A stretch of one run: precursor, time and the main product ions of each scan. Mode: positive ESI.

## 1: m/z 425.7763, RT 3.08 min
102.0956 346
121.0497 288
123.1154 419
143.0915 263
184.1284 590
197.1402 244
202.1038 999
203.1103 292
225.1638 234
228.1279 414
240.9245 297
245.1430 521
271.1698 273
285.1785 492
298.1883 244
327.2057 234
332.9187 244
384.7378 258

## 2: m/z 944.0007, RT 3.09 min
361.9416 230
373.9211 290
392.4256 266
395.4872 248
404.9955 355
507.9988 260
519.7835 160
530.2220 160
606.7464 254
677.6961 171
703.9134 154
749.9276 213
772.0259 142
881.9731 165
892.9302 154
921.9778 207
924.5541 171
943.9963 999

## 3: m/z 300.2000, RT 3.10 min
56.9279 201
94.9374 188
99.0423 262
101.0217 348
102.0912 999
103.0994 213
123.1149 233
137.9904 209
140.1404 213
145.0477 610
154.1169 221
159.0636 405
193.1338 192
202.1032 328
203.1110 192
216.1211 233
228.1207 192
232.1367 192

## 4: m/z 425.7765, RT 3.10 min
98.0597 232
99.0496 196
123.1149 999
124.1203 214
145.0526 348
146.0541 201
147.0468 201
184.1322 754
191.0594 219
197.1465 232
202.0750 272
202.1062 678
203.1160 366
228.1311 227
301.0753 236
324.2173 473
379.3867 232
385.7516 227

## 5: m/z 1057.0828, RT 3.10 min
136.0733 999
409.4939 254
428.4279 338
469.8160 423
505.6867 284
507.0706 292
548.7963 246
667.8977 207
747.8470 177
786.0693 177
802.9047 269
894.7212 361
922.9752 338
943.9822 784
944.9767 330
945.9573 269
946.0281 407
1039.8942 207

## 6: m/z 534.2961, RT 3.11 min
134.0675 232
135.0719 251
162.0921 284
179.8904 335
180.1054 297
181.1043 258
183.1504 348
184.1544 290
188.1270 322
211.1540 264
222.1103 999
234.0115 251
268.9848 264
285.1900 393
287.1331 258
348.1501 284
349.9039 297
453.9473 309

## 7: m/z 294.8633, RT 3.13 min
48.9109 144
49.0251 170
99.0457 153
102.0914 159
115.0429 185
115.9091 141
116.1063 127
123.1140 378
144.0956 153
145.0508 999
164.9937 124
169.0992 139
193.0094 139
193.1394 139
202.1056 505
209.1278 133
216.1191 263
245.1425 182

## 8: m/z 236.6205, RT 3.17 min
94.0398 81
104.0568 68
118.0642 230
119.0694 154
120.0053 78
120.0410 158
120.0558 63
121.0571 147
133.0648 106
135.0755 85
137.0801 67
148.0333 66
149.0716 93
150.0902 423
162.0768 97
163.8020 76
164.0927 999
165.0974 336

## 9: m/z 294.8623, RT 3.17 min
86.0601 241
93.8777 304
94.0456 235
101.0235 505
102.0907 735
112.0863 276
123.1182 936
124.1257 316
126.0538 241
128.1090 321
134.1460 276
143.0936 287
145.0499 999
159.0627 408
202.1064 689
228.1185 253
234.0421 253
284.1760 264

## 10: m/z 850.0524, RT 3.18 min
111.9789 323
112.9604 299
175.9984 341
183.9440 256
202.1119 231
318.0542 250
327.2455 323
366.1685 347
447.1250 292
459.8441 262
461.0057 250
469.9587 244
523.9521 274
635.3543 268
655.9877 341
675.9672 481
735.4570 262
808.0045 999

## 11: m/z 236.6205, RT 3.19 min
52.0614 230
85.9124 211
105.0671 240
108.0564 240
110.0079 245
112.9943 206
118.0632 543
119.0740 211
121.0603 264
133.0621 211
135.0627 260
136.9195 215
149.0560 230
149.0725 362
150.0878 230
164.0935 999
210.8948 264
235.1029 220

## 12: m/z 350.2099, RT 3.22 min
93.0530 233
99.0444 513
101.0232 318
102.0922 546
103.0963 75
115.0173 79
115.0374 195
116.0742 89
123.1159 308
124.1212 114
143.0926 194
145.0498 999
146.0527 79
156.1012 75
157.1586 75
159.0660 240
202.1068 308
242.1340 96

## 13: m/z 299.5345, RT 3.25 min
53.9758 280
102.0968 407
114.0800 318
115.0643 305
116.1057 503
117.1057 318
121.0256 375
123.1174 420
124.1193 382
142.1242 293
143.0915 280
145.0488 630
156.0378 331
158.9301 286
159.0667 452
198.1920 490
202.1055 999
216.1208 522

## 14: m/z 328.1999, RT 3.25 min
65.0272 236
99.0454 285
115.0408 444
123.1163 999
128.1044 208
128.9709 241
143.0963 212
145.0493 468
146.0542 265
156.1124 338
159.0671 420
163.0844 208
171.1213 261
202.1057 468
216.1185 343
228.1422 251
246.1456 232
250.1807 208

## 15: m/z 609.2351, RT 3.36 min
98.1012 78
108.0812 75
111.0917 134
125.1025 78
125.1214 83
142.0009 73
144.0789 73
145.0481 73
157.0613 91
219.0860 76
308.0045 102
318.0045 85
318.0719 83
318.1270 999
319.1293 224
320.1327 73
321.1248 73
431.0275 83

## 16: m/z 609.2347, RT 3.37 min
87.0506 114
97.0904 95
126.1137 120
183.8170 125
207.9137 103
237.0170 166
258.9640 112
297.0860 117
316.7207 133
318.1251 999
319.1299 384
320.0270 120
320.1232 103
322.2419 106
397.1909 90
407.1814 106
433.7670 109
609.2285 297

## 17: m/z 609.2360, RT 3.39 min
97.0885 53
111.0960 47
125.1058 67
126.1175 168
130.0717 59
134.9354 53
145.0145 45
146.0421 67
164.9374 53
167.8591 65
233.1263 61
286.1222 45
317.2807 45
318.1258 999
319.1291 191
320.1199 92
437.1104 48
508.7034 44

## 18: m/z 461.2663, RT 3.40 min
107.0532 246
111.0897 278
151.0879 255
160.0788 251
162.0906 435
180.1040 255
183.1493 399
188.1161 224
211.1442 439
224.1525 229
243.1579 233
244.0875 229
259.1370 233
287.1400 717
288.1450 314
297.1612 999
298.1602 291
380.4303 237

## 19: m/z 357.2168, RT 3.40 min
99.0441 899
114.0694 189
115.0355 225
123.1186 632
141.9723 196
143.0932 999
144.0908 371
145.0469 303
156.0988 189
159.0652 610
166.1589 203
171.0614 193
184.1274 178
202.1075 532
216.1197 717
242.0162 171
246.0175 257
297.1478 175

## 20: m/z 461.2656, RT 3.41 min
102.0907 243
162.0920 341
163.0988 506
183.1474 308
211.1431 358
243.1509 592
243.2161 300
246.1404 456
287.1398 280
288.1382 465
297.1576 999
298.1615 390
353.1636 317
354.1434 300
374.2031 329
386.2445 238
400.2175 456
422.2130 579

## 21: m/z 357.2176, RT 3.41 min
90.9333 268
102.0933 339
115.0402 279
126.0828 268
140.1405 284
142.8869 344
143.0911 464
158.0106 262
159.0615 999
160.9791 300
184.1338 486
195.0583 295
196.8972 322
202.1052 622
202.1649 300
216.1241 852
227.1405 284
245.1443 311

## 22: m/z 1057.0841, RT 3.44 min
123.0573 760
136.0746 576
215.0687 369
309.8481 413
410.9092 532
466.1352 423
534.8844 380
571.1055 348
750.6915 402
773.3101 478
901.6592 402
922.6435 423
943.8264 380
943.9733 999
944.9855 739
945.0023 402
945.9494 380
1012.0127 348

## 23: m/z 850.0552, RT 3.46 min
107.9633 403
111.9726 344
133.9852 437
185.1174 319
226.9414 353
227.9290 361
246.9176 327
264.9753 369
521.1007 369
538.2592 453
618.6840 378
625.9727 411
656.0011 411
675.9667 319
807.9987 999
808.9721 378
809.0326 705
810.0250 327

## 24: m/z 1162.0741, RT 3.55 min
159.0606 136
160.0612 132
166.9733 132
181.0420 200
182.0445 165
232.9715 186
240.9029 175
241.0675 999
241.1277 172
242.0700 161
333.0641 211
395.1668 150
665.6984 172
730.8222 143
735.9426 132
851.6736 143
973.8513 172
1044.4259 179

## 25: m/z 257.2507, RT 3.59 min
98.9883 730
101.9508 999
111.0814 480
168.0863 730
184.1086 730
185.1093 461
187.0832 672
196.9531 461
198.1270 807
199.9335 672
203.0837 807
203.1603 749
211.1204 730
224.1229 807
234.9504 653

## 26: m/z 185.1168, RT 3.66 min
96.0149 304
98.9566 297
98.9834 999
100.9344 369
100.9944 268
133.9709 290
155.0698 253
178.9894 297

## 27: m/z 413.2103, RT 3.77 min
108.0811 466
112.1096 429
140.1075 392
143.0797 474
144.0793 466
168.0682 407
246.1133 459
263.0866 407
282.0918 474
297.1343 592
300.1069 422
301.0995 444
337.1464 407
339.1945 407
353.1795 999
369.1758 400
393.2031 414
397.1911 429

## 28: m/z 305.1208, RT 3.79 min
82.9588 333
105.0552 374
111.0901 318
113.1078 999
114.1051 282
117.0540 261
125.1051 282
126.1140 302
129.0546 461
130.0630 763
131.0707 271
143.0806 292
146.0567 686
151.0212 312
152.1171 271
174.1022 287
210.1258 471
305.1224 338

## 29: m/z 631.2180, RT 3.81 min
160.9791 596
192.9181 684
216.1265 719
275.8900 578
317.0290 719
376.1567 596
396.1683 561
433.7712 789
437.8264 999
438.8515 613
453.9940 684
460.7961 578
473.2130 561
523.6523 719
523.9666 473
596.3879 649
618.8519 403
627.9857 403

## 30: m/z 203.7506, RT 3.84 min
102.0466 183
104.0488 83
105.0595 265
117.0613 125
118.0617 87
128.0494 208
129.0185 112
129.0573 999
130.0639 449
131.0712 70
132.0441 302
132.0810 79
133.0519 128
146.0254 69
146.0596 250
159.8096 78
161.0455 140
162.0526 79

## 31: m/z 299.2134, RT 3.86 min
98.9685 163
148.8966 179
159.0230 171
184.1093 159
185.1149 736
186.0881 215
186.1167 191
196.1077 187
197.1151 179
198.1316 147
210.1296 267
212.1466 462
224.1496 243
227.1094 167
239.1731 191
242.1371 187
254.2647 171
299.2134 999

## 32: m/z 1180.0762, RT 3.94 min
85.0622 311
112.0948 191
255.1224 236
259.0577 999
260.0621 286
327.0259 241
591.9880 191
668.5620 271
773.2160 186
783.0151 216
789.6902 216
865.1384 211
889.7282 291
895.7463 361
902.0955 201
943.9661 633
944.0039 417
944.9602 196

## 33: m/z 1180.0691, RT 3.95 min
198.0917 307
203.0554 259
244.7707 193
259.0554 999
259.9389 277
260.0612 716
261.1404 223
273.0085 277
278.0769 265
301.1862 235
617.7490 271
674.7624 193
683.7675 199
943.9764 199
944.0147 445
944.9937 319
945.0746 193
1099.9413 180

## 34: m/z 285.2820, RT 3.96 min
121.0039 363
129.0750 242
133.0418 235
144.0504 299
145.0510 363
150.0989 280
163.1507 242
169.0838 235
170.0947 242
171.1059 229
182.1614 331
184.1121 528
185.1233 999
186.9607 426
198.1253 414
199.1407 248
238.1524 267
273.1566 299

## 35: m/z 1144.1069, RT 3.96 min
45.0242 67
78.0784 82
86.9394 97
218.8977 98
223.0010 84
223.0926 999
224.0931 199
241.0947 74
283.1040 82
552.5334 71
594.7469 106
632.5984 91
680.7886 85
757.0582 97
763.8806 78
801.3443 67
888.6425 72
943.9950 162

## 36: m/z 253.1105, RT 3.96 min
84.0867 403
91.0986 298
98.0973 257
100.9945 502
106.9730 286
109.0726 298
109.0976 298
110.9992 432
118.0533 269
126.0092 456
128.0145 298
139.0095 415
153.0201 999
155.0192 315
170.0471 438
182.9117 286
195.0473 240
234.9627 356

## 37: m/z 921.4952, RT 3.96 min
247.9289 158
256.9677 154
318.1240 114
319.9277 116
342.9204 129
453.9484 469
454.9341 152
545.9609 186
565.9611 501
657.9650 256
675.9833 127
677.9749 712
678.9631 226
789.9909 999
790.9873 321
807.9932 154
869.8753 114
918.8995 114

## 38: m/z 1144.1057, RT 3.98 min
49.0057 180
69.0008 117
166.1798 104
198.9808 114
199.9618 129
223.0930 999
224.1011 213
225.1044 142
241.1103 134
380.2292 107
417.1707 114
617.0273 127
653.0453 109
665.5350 114
780.9955 112
829.1097 104
943.9669 134
944.0063 337

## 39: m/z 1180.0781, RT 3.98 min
107.9697 273
135.0143 207
259.0610 999
259.1119 193
260.0542 174
264.2050 245
396.8229 207
400.9610 264
682.6754 189
756.7357 207
777.6285 155
800.4999 160
840.6458 155
871.1678 189
935.3412 165
944.0183 330
945.0052 236
945.9810 217

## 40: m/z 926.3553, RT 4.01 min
126.1232 80
247.9301 131
250.9088 71
259.9358 73
278.8505 71
321.9301 95
361.9271 121
433.9476 83
565.9613 83
606.4338 85
677.9655 73
678.0016 143
789.9882 134
791.0074 165
847.3761 95
922.0103 901
923.0150 999
924.0170 260

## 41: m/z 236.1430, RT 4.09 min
111.1380 202
123.1126 166
131.0839 170
136.0504 352
137.0570 105
138.0563 267
141.1011 174
142.0104 158
142.1229 999
142.1694 186
143.1226 190
158.1583 146
188.0481 182
208.9196 146
230.9376 133

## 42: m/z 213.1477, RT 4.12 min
97.9928 238
111.0059 428
134.9907 727
138.9836 380
141.9890 415
143.9572 163
143.9955 822
153.0003 816
154.9830 245
160.9842 340
162.0073 999
163.0067 435
168.0656 374
170.0141 326
171.0066 367
171.0303 455
172.0757 238
211.0018 204

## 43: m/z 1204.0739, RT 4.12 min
73.9248 40
189.0921 47
189.7742 45
193.8482 41
210.8775 47
239.2500 41
253.0122 63
254.0172 57
257.1354 41
268.0320 208
269.0393 60
283.0567 999
284.0634 155
285.0576 78
286.0147 39
472.4343 42
544.7850 38
624.0768 45

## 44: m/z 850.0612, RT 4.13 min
227.0014 209
250.2753 220
283.0603 235
296.8050 214
299.9369 220
319.9418 324
387.0664 256
438.8393 241
563.4261 204
574.4589 267
583.9910 209
585.2903 209
603.7454 220
625.9826 282
675.9808 220
721.7844 214
763.3301 241
807.9951 999

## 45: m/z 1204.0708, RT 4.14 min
187.9034 30
253.0082 47
268.0340 156
283.0566 999
284.0591 123
285.0632 39
817.7489 37

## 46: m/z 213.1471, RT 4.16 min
97.9789 133
102.9762 200
111.0084 146
116.9659 131
117.0045 131
120.0489 128
120.9972 131
127.0052 161
129.0161 143
134.9904 330
139.0066 233
142.9866 138
143.9951 507
153.0020 512
162.0066 999
168.9957 143
170.0763 133
199.9671 125

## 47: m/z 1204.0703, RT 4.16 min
48.0089 52
186.8599 43
252.7720 63
253.0080 49
268.0321 199
269.0469 88
270.0435 43
283.0564 999
284.0593 173
284.0930 74
285.0023 54
285.0627 63
528.8482 45
586.0078 55
733.6496 54
774.8159 46
889.6505 45
909.7149 57

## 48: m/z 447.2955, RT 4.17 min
108.0501 721
174.0813 666
185.1254 814
244.1574 721
253.0157 999
259.0186 777
260.9569 684
283.0468 795
284.0522 795
289.0283 906
304.8931 666
326.1661 795
329.7452 758
413.8311 758
422.1687 555
432.2845 555
442.2897 647
445.3338 795

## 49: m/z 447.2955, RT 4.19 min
145.1320 139
157.9806 118
183.0273 132
206.9650 129
235.1304 139
249.0708 125
254.1505 125
255.1668 226
259.0058 150
274.1606 136
283.0503 139
289.1807 153
314.8888 153
317.8590 167
331.2179 160
340.8753 164
376.2187 129
447.2925 999

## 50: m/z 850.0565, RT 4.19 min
236.9559 210
238.9915 234
268.0327 253
328.0128 302
332.1857 222
388.9889 314
419.0137 240
451.9525 345
469.8896 228
478.8672 228
491.2457 234
511.7608 210
563.9695 247
627.0187 253
655.9796 247
676.9869 321
808.0021 999
809.0327 308

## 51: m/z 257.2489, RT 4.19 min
95.0830 155
119.0501 160
120.0228 214
132.0518 178
135.0095 178
157.0289 128
162.9981 50
171.1032 173
181.0135 169
182.9304 141
190.9935 360
197.0285 137
198.9075 169
209.0001 173
231.0277 999
231.2099 73
232.9563 123
246.0504 169

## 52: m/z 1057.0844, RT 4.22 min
112.9857 565
136.0742 999
245.0726 391
271.1174 369
414.0984 402
467.9027 413
520.1196 423
654.8613 369
691.1090 576
730.6931 532
771.7332 554
778.3934 543
791.7382 358
796.0225 391
819.2692 445
898.6790 434
943.9338 423
943.9958 565

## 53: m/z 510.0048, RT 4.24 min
51.9107 149
113.0640 200
159.0782 200
167.0067 170
189.0427 162
211.1289 149
212.1046 166
216.9515 757
219.0948 183
251.9973 276
311.9290 166
332.9478 183
334.0928 221
334.9737 170
351.9247 153
352.0058 999
352.9992 183
423.8552 157

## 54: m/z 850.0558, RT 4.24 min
118.0921 317
147.9025 241
175.9798 386
207.0222 282
328.9505 276
336.9327 296
348.9813 282
432.9427 255
503.9429 276
575.8046 310
628.8839 282
669.1536 255
676.0024 276
677.9658 255
696.0151 282
718.1046 344
808.0028 999
810.0266 255

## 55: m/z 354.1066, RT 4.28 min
56.0395 125
61.9195 161
67.0376 155
118.8678 120
123.0236 999
124.0255 242
133.9018 131
165.0335 109
165.0705 403
166.0812 218
176.9794 128
190.0392 234
198.0945 125
202.1008 131
211.9947 155
212.9202 131
218.9483 122
311.1670 106

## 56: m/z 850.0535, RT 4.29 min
236.1632 268
266.9326 335
294.9633 212
301.2242 218
346.0025 290
451.9529 240
465.9807 234
471.9113 212
523.9582 257
550.7898 273
576.0823 212
656.9621 218
670.9782 240
693.9958 229
803.9608 246
807.7237 223
807.9945 999
809.0037 201

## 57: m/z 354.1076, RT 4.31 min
70.0130 321
123.0243 962
148.0480 394
165.0738 999
165.7977 190
168.8588 277
195.0390 277
202.1060 321
230.1159 233
236.7295 292
261.1374 328
265.1343 219
280.0983 328
284.1835 372
295.2164 270
309.2007 343
332.8503 284
340.0494 321

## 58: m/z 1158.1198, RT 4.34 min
132.9891 141
135.0027 130
170.0895 123
181.0511 204
209.0508 197
237.1100 999
238.1098 175
238.1229 134
239.1118 171
239.1548 119
239.1979 134
241.0670 156
637.1199 134
787.7010 126
794.8448 115
850.4438 141
921.9855 119
943.9944 137

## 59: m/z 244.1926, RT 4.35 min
69.0521 149
101.0425 152
105.0060 129
105.0606 287
107.0822 129
117.0223 146
123.0817 144
128.0510 172
129.0573 999
130.0594 215
132.0063 135
132.0423 379
134.1230 135
145.0479 261
161.0455 465
183.0894 135
194.0261 132
221.0527 129

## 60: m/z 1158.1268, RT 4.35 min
107.9655 225
189.7881 138
212.8302 127
213.9990 109
227.9261 115
237.1101 999
238.1076 236
239.0914 109
299.2000 109
363.0070 107
373.2216 124
493.9452 112
505.1059 121
580.9989 109
664.7393 115
718.6817 107
797.4168 107
943.9894 153

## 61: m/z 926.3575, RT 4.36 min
154.9287 90
258.9677 88
315.9673 96
318.1229 247
319.1396 118
431.9417 118
454.6777 106
610.7595 87
677.9841 160
678.9777 195
789.9933 180
790.9802 160
791.9911 136
807.9689 118
921.4839 87
922.0098 814
923.0090 999
924.0154 234

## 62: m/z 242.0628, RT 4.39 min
56.0365 37
102.0461 214
102.9298 38
105.0569 282
106.0610 53
108.0440 63
117.0529 40
128.0497 193
129.0574 999
130.0623 225
132.0199 40
132.0437 209
133.0514 83
145.0507 129
146.0642 49
147.0621 62
161.0481 232
162.0504 88

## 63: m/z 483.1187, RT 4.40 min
76.9586 421
97.0768 463
97.9042 579
99.0894 494
124.1172 473
128.0482 494
130.0632 936
145.0473 431
146.0602 768
176.0169 431
184.1574 463
194.0320 431
195.0306 431
296.1574 431
323.9452 536
363.9630 536
439.2773 431
483.1157 999

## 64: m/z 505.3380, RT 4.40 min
124.1195 89
124.9632 81
129.1610 75
139.0095 113
140.0793 79
165.0117 95
268.1762 85
286.8367 79
302.8152 85
313.1925 111
327.0476 95
389.8557 89
394.7913 77
444.8303 97
490.4038 91
490.7785 87
503.3167 85
505.3336 999

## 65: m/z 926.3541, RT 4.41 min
239.9618 79
246.9333 88
318.1283 249
341.9358 87
351.0072 79
434.9551 85
523.9945 79
565.9586 240
570.5588 92
677.9706 136
678.9591 81
757.1239 78
781.0784 99
789.9857 153
790.9788 146
922.0104 894
923.0156 999
924.0173 383

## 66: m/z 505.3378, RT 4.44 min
138.8406 43
146.0904 34
196.0353 34
202.8626 31
266.9944 41
288.0043 35
312.7946 29
315.0197 31
324.0527 35
329.1061 31
374.9919 41
410.8448 29
436.4204 36
440.1789 30
473.8979 37
491.7711 37
503.3359 29
505.3360 999

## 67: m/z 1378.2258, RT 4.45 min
163.8403 155
335.1890 159
457.2043 322
458.2112 144
475.2116 151
531.6949 129
766.3304 140
770.2031 151
811.1608 197
872.9952 159
889.1647 140
943.6129 125
943.9977 999
944.7565 144
944.9589 231
945.0137 492
1045.1409 129
1060.8802 136

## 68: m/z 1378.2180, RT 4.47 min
193.9397 148
437.8393 177
455.3058 172
457.2023 574
458.2068 220
494.8344 163
644.6442 258
710.8328 163
785.1665 186
811.2343 191
874.8837 139
943.9962 999
944.9861 139
945.0086 234
992.6432 153
1022.3597 210
1062.7024 148
1097.4341 177

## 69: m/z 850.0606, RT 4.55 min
107.9696 278
144.9931 229
154.0529 308
166.0361 293
262.7447 234
356.8936 229
368.9543 239
387.8582 253
436.9945 179
440.9811 204
473.9760 229
481.7639 219
507.8381 259
564.0126 293
684.2986 194
807.9945 999
808.9783 432
809.0200 383

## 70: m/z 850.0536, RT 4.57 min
223.0872 266
328.9580 292
395.6657 227
415.1686 234
434.9746 266
469.9675 221
528.8807 234
578.7125 240
611.7629 227
640.6431 292
648.2725 260
658.3604 214
714.3659 246
806.8486 214
807.9805 435
808.0192 999
808.9843 318
813.4182 240

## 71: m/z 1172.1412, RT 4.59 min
71.9413 127
140.1122 93
142.0887 102
158.8901 127
165.8437 105
225.9860 132
250.1769 82
251.1253 999
252.0733 105
252.1287 91
253.1267 102
462.9608 89
760.8633 93
870.1451 102
897.4092 91
943.9846 216
944.0366 82
1025.9648 91

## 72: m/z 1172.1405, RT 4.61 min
154.9509 95
227.1095 119
228.1245 117
250.1742 193
250.8457 107
250.9340 126
251.1267 999
251.1863 117
252.1293 216
253.0414 100
311.3707 131
505.8039 107
544.7482 138
566.7242 107
700.7128 109
846.9415 114
905.7164 102
943.9974 235

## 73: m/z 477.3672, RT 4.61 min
44.9748 85
74.0053 112
123.0751 87
150.9854 80
166.9940 76
185.0715 76
206.9910 97
210.1300 127
238.1247 110
239.1210 87
250.1768 999
251.1217 80
251.1789 142
252.1134 103
266.1526 357
267.1636 82
381.8919 78
420.2127 84

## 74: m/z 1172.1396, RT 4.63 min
95.9877 57
134.0493 52
135.0212 57
144.9524 73
250.1771 124
251.1231 999
252.1260 171
252.1620 51
691.4345 55
691.7328 46
702.7851 47
786.7797 55
806.7062 47
808.9520 63
846.5132 67
906.7412 51
943.9861 110
944.1332 53

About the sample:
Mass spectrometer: maXis
Preparation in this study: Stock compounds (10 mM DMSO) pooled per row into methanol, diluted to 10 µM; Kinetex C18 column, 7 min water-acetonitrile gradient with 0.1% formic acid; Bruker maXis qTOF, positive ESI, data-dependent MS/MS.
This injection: run type: standard; dose: 10 µM; extract: methanol
Study: NIH Pharmacologically Active Library
